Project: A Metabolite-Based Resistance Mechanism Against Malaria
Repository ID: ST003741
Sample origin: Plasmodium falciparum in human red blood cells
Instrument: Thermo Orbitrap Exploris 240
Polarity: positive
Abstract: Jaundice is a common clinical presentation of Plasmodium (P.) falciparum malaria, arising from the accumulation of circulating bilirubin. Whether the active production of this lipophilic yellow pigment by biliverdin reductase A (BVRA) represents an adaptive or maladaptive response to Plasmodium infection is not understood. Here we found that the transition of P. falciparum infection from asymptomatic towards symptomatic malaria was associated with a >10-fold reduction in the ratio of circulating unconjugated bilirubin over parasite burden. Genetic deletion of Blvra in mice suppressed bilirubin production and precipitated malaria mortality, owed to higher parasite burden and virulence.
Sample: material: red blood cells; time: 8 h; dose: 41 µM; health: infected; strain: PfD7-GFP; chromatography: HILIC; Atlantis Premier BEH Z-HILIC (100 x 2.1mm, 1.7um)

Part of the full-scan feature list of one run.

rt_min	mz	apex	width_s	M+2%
1.63	146.1537	2.1e5	5	-
1.63	118.0860	1.7e5	33	-
1.63	68.4636	1.2e5	20	-
1.63	707.2213	7.4e4	19	-
1.64	150.0547	4.8e5	4	-
1.64	176.1278	7.1e4	4	-
1.66	194.1172	1.8e5	6	-
1.66	217.1543	1.8e5	4	-
1.66	183.0760	6.9e4	8	-
1.67	302.2069	1.1e5	6	-
1.67	188.1642	7.2e4	6	-
1.67	402.2327	7.2e4	7	-
1.69	171.1489	2.7e5	5	-
1.69	835.2855	2.3e5	6	16
1.71	102.1275	4.8e5	7	-
1.71	321.0623	2.6e5	6	-
1.71	337.0363	2.1e5	5	-
1.71	194.1172	2.1e5	24	-
1.71	343.1177	1.5e5	5	-
1.71	344.1382	1.5e5	5	-
1.71	68.4638	1.1e5	27	-
1.71	145.0316	1.0e5	5	-
1.71	212.0720	9.3e4	4	-
1.72	147.0915	9.4e4	5	-
1.75	76.0391	2.8e5	6	-
1.75	168.0603	7.9e4	6	-
1.75	617.1519	6.6e4	4	-
1.78	151.0580	2.7e5	7	-
1.78	176.0736	2.6e5	11	-
1.78	203.1386	9.0e4	6	-
1.80	83.0602	2.9e5	23	-
1.81	111.0915	2.9e5	29	-
1.81	168.0606	1.4e5	14	-
1.83	212.0721	2.5e5	15	-
1.83	616.2090	2.0e5	12	-
1.83	118.1224	1.1e5	8	-
1.83	358.2066	1.0e5	18	-
1.83	781.2381	8.9e4	11	-
1.85	80.0244	4.5e5	6	-
1.85	195.1224	4.3e5	8	-
